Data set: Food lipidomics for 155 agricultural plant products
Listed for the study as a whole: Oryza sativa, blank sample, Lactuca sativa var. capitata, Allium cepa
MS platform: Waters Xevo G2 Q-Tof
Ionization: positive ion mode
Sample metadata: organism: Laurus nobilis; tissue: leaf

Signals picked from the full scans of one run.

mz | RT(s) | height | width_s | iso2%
463.4249 | 327 | 8.3e2 | 8 | -
177.1645 | 327 | 8.3e2 | 10 | -
773.6682 | 327 | 7.9e2 | 9 | -
856.7011 | 327 | 6.6e2 | 11 | -
569.4248 | 327 | 5.5e2 | 11 | -
824.6775 | 327 | 5.0e2 | 7 | -
109.1000 | 327 | 4.8e2 | 8 | -
571.4474 | 327 | 3.9e2 | 5 | -
747.5984 | 329 | 2.3e3 | 9 | -
827.6522 | 329 | 1.7e3 | 9 | -
697.6157 | 329 | 1.4e3 | 10 | -
765.6043 | 329 | 1.3e3 | 9 | -
543.4874 | 329 | 1.3e3 | 12 | -
854.6932 | 329 | 1.2e3 | 4 | -
395.3611 | 329 | 1.0e3 | 7 | -
475.4216 | 329 | 1.0e3 | 7 | -
149.1327 | 329 | 8.7e2 | 7 | -
259.2404 | 329 | 8.2e2 | 7 | -
231.2092 | 329 | 7.0e2 | 8 | -
673.4776 | 329 | 6.9e2 | 8 | -
285.2542 | 329 | 6.4e2 | 7 | -
128.1042 | 329 | 5.5e2 | 7 | -
693.5338 | 329 | 4.5e2 | 11 | -
840.6718 | 330 | 2.3e3 | 11 | -
190.9581 | 330 | 1.0e3 | 45 | -
692.5180 | 330 | 9.0e2 | 11 | -
900.7136 | 330 | 6.0e2 | 9 | -
804.6746 | 330 | 4.1e2 | 14 | -
629.5344 | 332 | 2.0e3 | 9 | -
367.2840 | 332 | 8.5e2 | 8 | -
628.5417 | 332 | 7.7e2 | 9 | -
759.5582 | 332 | 6.9e2 | 8 | -
1020.7710 | 332 | 6.4e2 | 7 | -
716.5197 | 332 | 4.8e2 | 5 | -
823.5447 | 332 | 3.9e2 | 8 | -
758.5640 | 332 | 1.2e3 | 4 | -
802.6281 | 332 | 8.4e2 | 3 | -
914.7045 | 332 | 8.2e2 | 5 | -
882.6330 | 332 | 7.8e2 | 4 | -
577.5142 | 332 | 6.3e2 | 4 | -
761.5777 | 332 | 4.7e2 | 8 | -
748.6483 | 333 | 2.6e3 | 7 | -
953.5955 | 333 | 1.0e3 | 6 | -
551.4191 | 333 | 8.9e2 | 9 | -
916.5309 | 333 | 8.1e2 | 11 | -
1568.0099 | 333 | 5.1e2 | 7 | -
800.6418 | 334 | 2.1e3 | 9 | -
951.5853 | 334 | 2.1e3 | 7 | -
714.4930 | 334 | 8.4e2 | 11 | -
1564.9823 | 334 | 7.2e2 | 4 | -
814.7081 | 334 | 5.8e2 | 13 | -
1024.7508 | 334 | 4.7e2 | 6 | -
1216.8286 | 335 | 1.2e3 | 4 | -
699.6287 | 335 | 8.9e2 | 6 | -
917.5248 | 335 | 8.1e2 | 3 | -
922.7057 | 336 | 2.6e3 | 5 | -
732.6551 | 336 | 2.2e3 | 5 | 16
714.6493 | 336 | 1.3e3 | 5 | -
580.5454 | 336 | 7.6e2 | 4 | -
1216.8597 | 336 | 6.7e2 | 5 | -
171.1469 | 336 | 4.3e2 | 7 | -
697.5987 | 336 | 4.1e2 | 7 | -
550.3976 | 336 | 3.9e2 | 4 | -
908.5101 | 337 | 5.7e2 | 16 | -
799.6186 | 337 | 1.1e3 | 3 | -
169.1343 | 337 | 6.0e2 | 16 | -
710.4733 | 337 | 4.6e2 | 7 | -
468.4757 | 338 | 2.5e3 | 5 | -
640.6172 | 338 | 1.9e3 | 5 | -
451.4489 | 338 | 9.4e2 | 6 | -
899.7303 | 338 | 6.9e2 | 7 | -
671.4566 | 338 | 5.3e2 | 6 | -
397.3812 | 339 | 8.6e2 | 7 | -
626.5651 | 339 | 7.5e2 | 8 | -
759.5674 | 339 | 4.7e2 | 22 | -
568.4108 | 339 | 4.4e2 | 12 | -
692.5081 | 340 | 1.3e3 | 7 | -
689.5794 | 340 | 1.3e3 | 8 | -
714.5050 | 340 | 1.0e3 | 13 | -
1072.7746 | 340 | 9.8e2 | 8 | -
656.5806 | 340 | 8.8e2 | 11 | -
1192.8259 | 340 | 8.2e2 | 9 | -
716.5112 | 340 | 5.6e2 | 11 | -
780.5558 | 340 | 4.2e2 | 9 | -
1002.7544 | 342 | 2.5e3 | 9 | -
915.5591 | 342 | 2.1e3 | 7 | 23
906.5881 | 342 | 1.2e3 | 9 | -
535.4224 | 342 | 1.0e3 | 9 | -
573.4871 | 342 | 7.4e2 | 19 | -
908.5646 | 342 | 5.4e2 | 11 | -
882.6571 | 342 | 4.2e2 | 9 | -
843.7107 | 342 | 3.8e2 | 7 | -
844.7578 | 343 | 2.1e3 | 10 | -
979.7530 | 343 | 1.2e3 | 6 | -
781.6711 | 343 | 9.4e2 | 10 | -
773.6949 | 343 | 8.7e2 | 12 | -
1047.7736 | 343 | 7.1e2 | 9 | -
821.6902 | 343 | 6.8e2 | 12 | -
961.7345 | 344 | 1.7e3 | 11 | -
1046.7837 | 344 | 1.1e3 | 9 | -
664.5967 | 344 | 8.9e2 | 7 | -
822.6673 | 344 | 7.8e2 | 12 | -
943.7434 | 344 | 7.5e2 | 12 | -
782.5590 | 344 | 5.6e2 | 18 | -
902.7959 | 344 | 4.4e2 | 10 | -
577.5133 | 344 | 4.4e2 | 9 | -
764.6621 | 344 | 4.1e2 | 11 | -
805.6862 | 346 | 2.1e3 | 9 | -
134.0612 | 346 | 1.6e3 | 6 | -
874.7189 | 346 | 1.5e3 | 6 | -
489.4433 | 346 | 1.2e3 | 9 | -
683.5964 | 346 | 1.1e3 | 12 | -
259.2412 | 346 | 1.0e3 | 9 | -
245.2257 | 346 | 8.2e2 | 9 | -
766.6047 | 346 | 7.8e2 | 10 | -
299.2716 | 346 | 6.0e2 | 9 | -
419.3665 | 346 | 3.9e2 | 12 | -
217.1942 | 347 | 2.5e3 | 9 | -
697.6221 | 347 | 2.3e3 | 6 | -
203.1784 | 347 | 2.2e3 | 12 | -
874.5283 | 347 | 2.1e3 | 10 | -
783.7090 | 347 | 2.0e3 | 9 | -
887.5616 | 347 | 1.9e3 | 11 | -
189.1632 | 347 | 1.8e3 | 9 | -
257.2253 | 347 | 1.7e3 | 6 | -
575.5072 | 347 | 1.6e3 | 7 | -
191.1786 | 347 | 1.5e3 | 10 | -
916.7998 | 347 | 1.5e3 | 9 | -
870.7705 | 347 | 1.4e3 | 14 | -
756.5512 | 347 | 1.3e3 | 19 | -
177.1642 | 347 | 1.2e3 | 8 | -
327.3028 | 347 | 1.2e3 | 6 | -
163.1479 | 347 | 1.2e3 | 12 | -
750.6057 | 347 | 1.2e3 | 7 | -
135.1155 | 347 | 1.2e3 | 10 | -
768.6623 | 347 | 1.1e3 | 9 | -
597.5406 | 347 | 1.1e3 | 8 | -
149.1320 | 347 | 1.1e3 | 12 | -
285.2608 | 347 | 1.0e3 | 6 | -
339.3028 | 347 | 9.5e2 | 11 | -
961.7220 | 347 | 8.3e2 | 9 | -
215.1802 | 347 | 8.1e2 | 20 | -
395.3692 | 347 | 7.6e2 | 31 | -
187.1481 | 347 | 6.9e2 | 14 | -
843.6682 | 347 | 6.4e2 | 17 | -
353.3192 | 347 | 6.1e2 | 7 | -
447.3944 | 347 | 6.1e2 | 11 | -
889.7586 | 347 | 5.7e2 | 9 | -
109.1017 | 347 | 5.7e2 | 12 | -
856.7776 | 347 | 5.5e2 | 8 | -
169.1297 | 347 | 5.2e2 | 13 | -
269.2242 | 347 | 5.0e2 | 13 | -
393.3533 | 347 | 4.8e2 | 9 | -
119.0858 | 347 | 4.7e2 | 20 | -
173.1354 | 347 | 4.5e2 | 10 | -
716.5195 | 347 | 4.2e2 | 7 | -
815.7249 | 349 | 1.8e3 | 9 | -
814.6325 | 349 | 1.7e3 | 8 | -
870.7607 | 349 | 1.6e3 | 10 | -
806.6724 | 349 | 1.2e3 | 9 | -
665.5998 | 349 | 1.0e3 | 10 | -
680.6181 | 349 | 8.2e2 | 7 | -
544.5001 | 349 | 7.4e2 | 13 | -
121.0999 | 349 | 7.4e2 | 9 | -
325.2914 | 349 | 6.7e2 | 11 | -
827.7351 | 349 | 4.2e2 | 11 | -
201.1626 | 349 | 4.1e2 | 17 | -
856.7363 | 350 | 1.2e3 | 9 | -
930.8153 | 350 | 5.0e2 | 14 | -
461.4052 | 350 | 4.8e2 | 30 | -
924.7208 | 352 | 2.1e3 | 7 | -
1058.7303 | 352 | 1.7e3 | 5 | -
782.7115 | 352 | 1.3e3 | 4 | -
758.5636 | 352 | 9.0e2 | 19 | -
684.6468 | 352 | 1.7e3 | 6 | -
654.6362 | 352 | 1.5e3 | 6 | -
842.6420 | 352 | 1.0e3 | 14 | -
840.7506 | 352 | 9.3e2 | 5 | -
908.5845 | 352 | 8.0e2 | 14 | -
295.1901 | 352 | 6.3e2 | 4 | -
709.5884 | 352 | 5.0e2 | 9 | -
611.5644 | 352 | 3.9e2 | 14 | -
758.2138 | 353 | 2.1e3 | 5 | -
519.2916 | 353 | 1.9e3 | 5 | -
517.2930 | 353 | 1.3e3 | 4 | -
680.5662 | 353 | 7.7e2 | 7 | -
767.6135 | 353 | 6.3e2 | 7 | -
844.7328 | 353 | 4.8e2 | 11 | -
245.2285 | 353 | 4.4e2 | 8 | -
763.6706 | 354 | 2.6e3 | 11 | -
868.6859 | 354 | 6.8e2 | 14 | -
745.5878 | 354 | 6.1e2 | 21 | -
529.4779 | 354 | 5.9e2 | 11 | -
804.7423 | 354 | 5.6e2 | 11 | -
746.6622 | 354 | 5.3e2 | 11 | -
875.7339 | 354 | 4.3e2 | 9 | -
893.6048 | 354 | 4.2e2 | 11 | -
889.5008 | 356 | 2.3e3 | 9 | -
841.6830 | 356 | 1.7e3 | 5 | -
812.6680 | 356 | 1.4e3 | 12 | -
553.4300 | 356 | 1.4e3 | 8 | -
855.7065 | 356 | 1.2e3 | 10 | -
813.6472 | 356 | 8.8e2 | 4 | -
745.5764 | 356 | 8.1e2 | 16 | -
697.6418 | 356 | 7.9e2 | 7 | -
802.6627 | 356 | 6.9e2 | 23 | -
149.1371 | 356 | 6.5e2 | 17 | -
869.6882 | 356 | 6.3e2 | 10 | -
763.5893 | 357 | 1.5e3 | 14 | -
803.5841 | 357 | 1.4e3 | 10 | -
750.6963 | 357 | 1.3e3 | 8 | -
812.6463 | 357 | 9.7e2 | 11 | -
827.6866 | 357 | 7.7e2 | 17 | -
535.4273 | 357 | 5.5e2 | 10 | -
205.1978 | 357 | 3.9e2 | 14 | -
826.6691 | 358 | 1.8e3 | 8 | -
893.5324 | 358 | 1.7e3 | 22 | -
887.4962 | 358 | 1.6e3 | 10 | -
891.5765 | 358 | 1.4e3 | 8 | -
149.0238 | 358 | 1.1e3 | 21 | -
691.5026 | 358 | 1.0e3 | 19 | -
393.3573 | 358 | 9.1e2 | 9 | -
842.6678 | 358 | 5.4e2 | 15 | -
665.5236 | 360 | 2.6e3 | 15 | -
963.7591 | 360 | 2.4e3 | 11 | -
391.2816 | 360 | 1.6e3 | 40 | -
815.6360 | 360 | 8.4e2 | 9 | -
229.1934 | 360 | 8.2e2 | 15 | -
651.5087 | 360 | 7.7e2 | 11 | -
982.7773 | 360 | 6.9e2 | 14 | -
827.6562 | 360 | 5.8e2 | 9 | -
805.5778 | 360 | 3.9e2 | 11 | -
818.6857 | 361 | 2.6e3 | 9 | -
674.6019 | 361 | 2.0e3 | 6 | -
913.7301 | 361 | 1.4e3 | 14 | -
1026.8277 | 361 | 7.0e2 | 13 | -
173.1331 | 361 | 6.1e2 | 10 | -
907.5252 | 361 | 5.4e2 | 12 | -
201.1665 | 361 | 5.4e2 | 9 | -
421.3076 | 361 | 5.1e2 | 14 | -
659.5937 | 361 | 4.8e2 | 15 | -
407.3641 | 363 | 2.3e3 | 12 | -
797.6510 | 363 | 2.3e3 | 7 | -
597.5314 | 363 | 1.9e3 | 19 | -
271.2403 | 363 | 1.5e3 | 19 | -
339.3007 | 363 | 1.5e3 | 15 | -
191.1060 | 363 | 1.5e3 | 19 | -
853.6803 | 363 | 1.4e3 | 18 | -
257.2262 | 363 | 1.3e3 | 11 | -
325.2859 | 363 | 1.2e3 | 13 | -
245.2248 | 363 | 1.1e3 | 19 | -
170.1292 | 363 | 9.3e2 | 23 | -
421.3790 | 363 | 8.2e2 | 8 | -
161.1318 | 363 | 7.9e2 | 38 | -
243.2071 | 363 | 7.0e2 | 15 | -
611.4756 | 363 | 7.0e2 | 18 | -
393.3454 | 363 | 6.9e2 | 15 | -
760.5834 | 363 | 6.4e2 | 18 | -
269.2292 | 363 | 6.0e2 | 7 | -
123.1163 | 363 | 6.0e2 | 23 | -
695.4630 | 363 | 5.8e2 | 16 | -
283.2410 | 363 | 5.2e2 | 12 | -
217.1230 | 363 | 5.2e2 | 17 | -
367.3375 | 363 | 3.9e2 | 10 | -
896.7104 | 365 | 2.3e3 | 10 | 105
461.3387 | 365 | 1.4e3 | 13 | -
852.6766 | 365 | 1.4e3 | 18 | -
259.2415 | 365 | 1.1e3 | 19 | -
750.6556 | 365 | 8.6e2 | 16 | -
273.2580 | 365 | 6.9e2 | 16 | -
175.1507 | 365 | 6.9e2 | 10 | -
1028.8390 | 365 | 5.8e2 | 22 | -
718.6374 | 365 | 5.5e2 | 17 | -
612.5608 | 365 | 5.4e2 | 22 | -
121.1024 | 365 | 4.9e2 | 24 | -
945.7396 | 365 | 4.7e2 | 18 | -
673.4792 | 365 | 4.5e2 | 14 | -
149.1334 | 367 | 1.9e3 | 16 | -
765.7008 | 367 | 1.8e3 | 10 | -
463.4272 | 367 | 1.7e3 | 15 | -
475.4282 | 367 | 1.6e3 | 19 | -
692.5228 | 367 | 1.6e3 | 28 | -
872.7305 | 367 | 8.9e2 | 10 | -
884.7189 | 367 | 8.0e2 | 10 | -
913.7131 | 367 | 7.2e2 | 13 | -
409.3799 | 367 | 7.1e2 | 12 | -
573.4874 | 367 | 6.2e2 | 15 | -
109.1011 | 367 | 6.0e2 | 13 | -
147.1190 | 367 | 5.1e2 | 19 | -
313.2894 | 367 | 3.9e2 | 20 | -
229.1208 | 370 | 2.5e3 | 12 | -
894.5313 | 370 | 1.2e3 | 24 | -
165.1259 | 370 | 1.1e3 | 9 | -
689.4890 | 370 | 9.1e2 | 19 | -
611.5568 | 370 | 7.8e2 | 10 | -
912.7663 | 370 | 4.6e2 | 23 | -
135.1122 | 370 | 3.9e2 | 17 | -
796.6601 | 372 | 2.3e3 | 21 | -
697.6052 | 372 | 1.8e3 | 8 | -
838.6683 | 372 | 1.5e3 | 13 | -
714.4989 | 372 | 1.1e3 | 29 | -
341.3162 | 372 | 7.6e2 | 13 | -
149.1289 | 372 | 6.9e2 | 9 | -
419.3013 | 372 | 6.6e2 | 21 | -
914.7383 | 372 | 5.1e2 | 16 | -
427.3684 | 372 | 4.0e2 | 14 | -
906.7229 | 372 | 3.9e2 | 17 | -
900.7384 | 374 | 1.3e3 | 25 | -
1024.8311 | 374 | 1.0e3 | 13 | -
957.8138 | 374 | 9.8e2 | 12 | -
789.5944 | 374 | 8.8e2 | 16 | -
837.6883 | 374 | 4.2e2 | 9 | -
799.7169 | 374 | 4.0e2 | 14 | -
690.5038 | 376 | 2.4e3 | 36 | -
956.7544 | 376 | 1.1e3 | 8 | -
1026.8479 | 376 | 9.7e2 | 15 | -
691.4926 | 376 | 6.4e2 | 16 | -
718.5333 | 376 | 6.0e2 | 11 | -
671.4556 | 376 | 5.5e2 | 12 | -
861.6909 | 376 | 5.5e2 | 8 | -
979.7578 | 377 | 2.6e3 | 6 | -
939.7577 | 377 | 9.2e2 | 13 | -
863.6756 | 377 | 8.2e2 | 18 | -
231.1374 | 377 | 6.2e2 | 33 | -
801.7139 | 379 | 1.5e3 | 15 | -
894.5456 | 379 | 1.0e3 | 22 | -
134.0602 | 379 | 9.2e2 | 5 | -
902.7494 | 379 | 7.8e2 | 15 | -
871.7656 | 379 | 5.9e2 | 15 | -
719.6235 | 380 | 1.9e3 | 7 | -
391.2775 | 380 | 1.3e3 | 6 | -
188.9565 | 380 | 9.3e2 | 32 | -
190.9572 | 380 | 6.2e2 | 12 | -
958.7949 | 380 | 5.9e2 | 12 | -
1010.8490 | 381 | 1.6e3 | 24 | 40
429.3743 | 382 | 1.2e3 | 7 | -
662.6184 | 382 | 1.0e3 | 10 | -
189.1624 | 382 | 8.4e2 | 9 | -
169.1322 | 382 | 7.4e2 | 26 | -
137.1325 | 382 | 4.3e2 | 31 | -
745.5933 | 382 | 4.1e2 | 5 | -
207.1562 | 382 | 3.8e2 | 10 | -
175.1460 | 382 | 3.8e2 | 20 | -
1061.7618 | 384 | 1.5e3 | 6 | -
882.6420 | 384 | 1.1e3 | 6 | -
759.6617 | 384 | 8.6e2 | 11 | -
191.1811 | 384 | 8.1e2 | 10 | -
697.6179 | 384 | 7.7e2 | 12 | -
908.7392 | 384 | 7.2e2 | 9 | -
834.2357 | 384 | 6.7e2 | 6 | -
897.7275 | 384 | 5.5e2 | 7 | -
850.7784 | 384 | 4.5e2 | 9 | -
147.1161 | 384 | 3.9e2 | 9 | -
945.7539 | 385 | 2.2e3 | 8 | -
715.6372 | 385 | 1.9e3 | 6 | -
910.8106 | 385 | 1.8e3 | 5 | -
463.4852 | 385 | 1.5e3 | 6 | -
247.1304 | 385 | 1.0e3 | 10 | -
203.1789 | 385 | 8.6e2 | 10 | -
445.4752 | 385 | 8.5e2 | 6 | -
760.6768 | 385 | 8.3e2 | 8 | -
714.5113 | 385 | 8.2e2 | 7 | -
231.2102 | 385 | 7.1e2 | 9 | -
463.4289 | 385 | 6.6e2 | 7 | -
877.5421 | 385 | 4.9e2 | 5 | -
285.2605 | 385 | 4.8e2 | 15 | -
693.6702 | 386 | 2.0e3 | 4 | -
716.6343 | 386 | 1.4e3 | 9 | -
882.7953 | 386 | 8.2e2 | 7 | -
788.6699 | 386 | 5.4e2 | 7 | -
1068.8544 | 386 | 4.5e2 | 10 | -
761.6681 | 386 | 4.4e2 | 6 | -
847.7199 | 386 | 3.9e2 | 7 | -
911.8313 | 387 | 1.4e3 | 8 | -
910.8403 | 387 | 1.0e3 | 10 | -
957.6750 | 387 | 7.5e2 | 3 | -
826.6983 | 387 | 5.2e2 | 4 | -
756.5593 | 387 | 5.2e2 | 18 | -
760.5819 | 387 | 4.4e2 | 7 | -
946.7553 | 388 | 1.6e3 | 10 | -
557.4927 | 388 | 1.2e3 | 9 | -
959.6703 | 388 | 1.1e3 | 7 | -
842.7697 | 388 | 1.1e3 | 4 | -
695.4582 | 388 | 5.2e2 | 4 | -
125.1087 | 388 | 4.9e2 | 6 | -
762.6667 | 388 | 4.6e2 | 4 | -
908.7120 | 388 | 4.4e2 | 5 | -
1039.8615 | 388 | 3.9e2 | 5 | -
817.7483 | 388 | 1.7e3 | 4 | -
798.6417 | 388 | 1.5e3 | 7 | -
873.7416 | 388 | 9.4e2 | 3 | -
959.6532 | 388 | 8.6e2 | 7 | -
1024.8454 | 388 | 8.5e2 | 3 | -
896.8072 | 388 | 6.9e2 | 3 | -
890.5699 | 388 | 6.5e2 | 2 | -
841.7562 | 388 | 6.1e2 | 8 | -
708.6655 | 388 | 5.5e2 | 7 | -
882.8217 | 388 | 4.7e2 | 4 | -
1011.8865 | 388 | 4.3e2 | 4 | -
892.5754 | 388 | 4.0e2 | 4 | -
